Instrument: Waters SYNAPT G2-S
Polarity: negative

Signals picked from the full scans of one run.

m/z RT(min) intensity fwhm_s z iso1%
131.035 2.61 3.7e3 17 - -
257.010 2.61 3.6e3 17 - -
405.169 2.61 2.5e3 42 - -
345.151 2.67 3.8e4 17 1 19
201.112 2.67 3.7e4 25 - -
172.097 2.67 2.0e4 17 - -
218.995 2.67 1.4e4 25 - -
465.190 2.67 1.2e4 29 - -
130.087 2.67 1.0e4 17 - -
347.129 2.67 8.6e3 24 - -
447.215 2.67 5.1e3 25 1 19
427.117 2.67 4.2e3 24 - -
269.098 2.67 3.4e3 37 - -
369.112 2.67 3.0e3 32 - -
350.083 2.75 9.8e4 17 1 16
373.110 2.75 8.9e4 12 - -
151.039 2.75 1.1e4 29 - -
153.019 2.75 8.2e3 46 - -
333.115 2.75 7.1e3 20 - -
157.086 2.75 6.4e3 24 - -
295.126 2.75 4.9e3 24 - -
308.113 2.75 3.8e3 25 - -
421.164 2.75 2.7e3 70 - -
187.007 2.81 6.4e6 12 1 11
107.050 2.81 6.1e5 12 1 6
396.997 2.81 3.5e5 12 - -
173.081 2.89 1.5e4 20 - -
320.113 2.89 2.6e3 57 - -
203.001 2.95 5.2e4 12 - -
273.005 2.95 2.4e4 17 - -
195.065 2.95 1.4e4 29 - -
123.045 2.95 8.2e3 17 - -
209.080 2.95 7.9e3 37 - -
373.108 3.01 4.1e4 15 - -
403.191 3.01 2.2e4 12 1 21
395.090 3.01 1.6e4 24 - -
255.132 3.01 1.0e4 12 - -
227.127 3.01 7.5e3 12 - -
145.061 3.01 7.1e3 24 - -
183.101 3.01 3.1e3 32 - -
427.116 3.01 3.0e3 24 - -
342.097 3.09 1.2e5 17 - -
375.124 3.09 7.2e4 17 - -
401.137 3.09 3.7e4 17 - -
368.075 3.09 1.9e4 17 - -
397.105 3.09 1.6e4 17 1 18
199.096 3.09 5.6e3 17 - -
415.154 3.09 5.4e3 17 - -
171.102 3.09 5.3e3 13 - -
181.990 3.09 5.1e3 40 - -
459.143 3.09 4.5e3 17 - -
377.136 3.09 3.6e3 20 - -
233.010 3.09 3.3e3 25 - -
383.093 3.09 3.3e3 17 - -
221.078 3.09 3.0e3 13 - -
331.117 3.09 2.7e3 17 - -
165.055 3.09 2.7e3 20 - -
427.190 3.15 5.6e4 17 1 22
185.081 3.15 3.8e4 17 - -
439.153 3.15 2.6e4 25 1 24
401.175 3.15 2.2e4 17 1 20
206.081 3.15 1.7e4 17 - -
372.106 3.15 1.7e4 12 - -
207.062 3.15 1.6e4 17 - -
403.154 3.15 1.3e4 17 1 22
343.135 3.15 1.3e4 17 1 22
193.049 3.15 1.2e4 17 - -
429.205 3.15 9.9e3 33 1 21
431.221 3.15 5.6e3 28 1 24
495.176 3.15 4.7e3 21 - -
437.101 3.15 4.6e3 17 - -
164.071 3.15 3.7e3 33 - -
425.137 3.15 3.3e3 17 - -
229.015 3.23 2.7e4 21 - -
212.001 3.23 2.0e4 17 1 9
267.132 3.23 1.7e4 17 1 17
359.129 3.23 1.4e4 29 1 19
349.145 3.23 5.6e3 17 - -
259.025 3.23 4.8e3 25 - -
243.121 3.23 4.6e3 17 - -
357.113 3.23 4.0e3 17 - -
381.111 3.23 3.8e3 17 - -
239.088 3.23 3.5e3 17 - -
178.050 3.23 2.7e3 45 - -
346.127 3.23 2.7e3 33 - -
333.133 3.23 2.5e3 24 - -
497.229 3.23 2.5e3 29 - -
265.069 3.29 1.0e4 25 - -
341.119 3.29 5.4e3 20 - -
429.131 3.29 4.6e3 17 - -
297.040 3.29 4.3e3 17 - -
369.112 3.29 3.9e3 25 - -
185.117 3.29 3.6e3 20 - -
363.160 3.37 2.5e4 12 - -
236.091 3.37 1.2e4 20 - -
477.167 3.37 1.2e4 15 - -
441.166 3.37 3.4e3 25 - -
269.099 3.37 3.3e3 17 - -
285.130 3.37 3.0e3 20 - -
245.046 3.43 1.3e5 20 - -
449.194 3.43 5.0e4 17 1 21
393.059 3.43 1.2e4 28 - -
471.176 3.43 9.9e3 17 1 23
481.124 3.43 7.2e3 24 - -
447.215 3.43 5.4e3 17 1 23
490.162 3.43 3.6e3 15 - -
149.060 3.43 2.7e3 28 - -
361.145 3.49 5.3e4 15 1 18
383.127 3.49 1.4e4 15 1 19
313.088 3.49 7.7e3 28 - -
370.090 3.49 3.7e3 12 - -
135.045 3.49 2.9e3 17 - -
453.168 3.49 2.8e3 15 - -
197.080 3.57 9.4e4 13 - -
219.062 3.57 4.1e4 17 - -
153.091 3.57 2.6e4 17 - -
248.093 3.57 2.2e4 25 1 10
425.174 3.57 7.8e3 17 1 25
385.179 3.57 4.7e3 17 - -
407.057 3.57 4.4e3 20 - -
185.080 3.57 3.9e3 20 - -
347.165 3.57 2.5e3 20 - -
387.196 3.62 1.7e4 25 - -
269.147 3.62 1.2e4 20 - -
394.089 3.62 5.4e3 17 - -
455.182 3.62 3.1e3 17 - -
257.147 3.70 3.8e4 25 - -
489.131 3.70 1.2e4 21 1 25
243.121 3.70 1.1e4 17 - -
343.134 3.70 9.3e3 17 - -
265.102 3.70 3.7e3 20 1 14
409.107 3.76 6.7e3 17 - -
383.164 3.76 5.9e3 28 - -
335.130 3.76 3.8e3 17 - -
271.152 3.76 3.0e3 25 - -
397.144 3.84 1.5e6 15 1 17
817.271 3.84 2.1e5 15 1 36
175.024 3.84 1.2e5 15 1 5
795.290 3.84 9.5e4 24 1 39
465.129 3.84 6.7e4 15 1 20
113.024 3.84 5.2e4 15 1 5
385.163 3.84 4.1e4 20 - -
848.200 3.84 9.1e3 24 - -
450.054 3.84 7.3e3 15 1 35
831.251 3.84 6.4e3 24 - -
533.115 3.84 6.0e3 15 - -
517.091 3.84 4.4e3 20 - -
221.116 3.84 4.3e3 20 - -
131.034 3.84 4.0e3 15 - -
445.200 3.84 3.8e3 65 - -
133.014 3.84 3.7e3 12 - -
809.268 3.84 3.4e3 12 - -
455.101 3.84 2.9e3 20 1 15
834.250 3.84 2.9e3 20 - -
379.134 3.84 2.8e3 25 - -
283.115 3.84 2.6e3 45 1 17
229.015 3.90 1.8e4 25 - -
449.195 3.90 8.9e3 17 - -
289.162 3.90 3.1e3 20 - -
245.137 3.90 3.0e3 25 - -
459.142 3.96 2.7e4 24 1 24
359.129 3.96 1.9e4 20 1 18
425.138 3.96 1.7e4 20 - -
481.124 3.96 1.4e4 15 1 20
183.102 3.96 8.2e3 20 - -
197.080 3.96 6.2e3 15 - -
389.212 3.96 6.2e3 12 - -
387.069 3.96 5.7e3 12 - -
427.115 3.96 4.1e3 20 - -
201.021 3.96 3.5e3 25 - -
473.121 3.96 3.3e3 24 - -
457.127 3.96 3.0e3 20 - -
479.108 4.04 2.5e3 25 - -
401.175 4.10 2.8e4 13 1 21
193.034 4.10 2.3e4 12 - -
447.086 4.10 1.9e4 17 - -
383.165 4.10 1.1e4 17 - -
287.146 4.10 5.6e3 24 - -
343.081 4.10 4.3e3 17 - -
343.135 4.10 3.6e3 21 - -
469.160 4.10 3.5e3 20 - -
451.150 4.10 2.5e3 35 - -
532.139 4.18 2.9e4 17 1 27
817.271 4.18 1.6e4 12 - -
831.249 4.18 1.2e4 17 1 36
355.044 4.18 9.1e3 17 - -
554.120 4.18 8.3e3 17 - -
265.105 4.18 6.1e3 21 - -
221.117 4.18 5.6e3 12 - -
809.268 4.18 5.5e3 20 1 44
481.234 4.18 4.5e3 25 - -
187.096 4.24 1.7e5 17 - -
485.157 4.24 3.1e4 12 - -
257.100 4.24 6.4e3 17 - -
257.077 4.24 4.9e3 32 - -
447.179 4.24 4.2e3 13 - -
607.225 4.24 3.8e3 20 - -
235.095 4.24 2.9e3 12 - -
393.059 4.24 2.5e3 20 - -
411.122 4.32 1.2e6 15 1 17
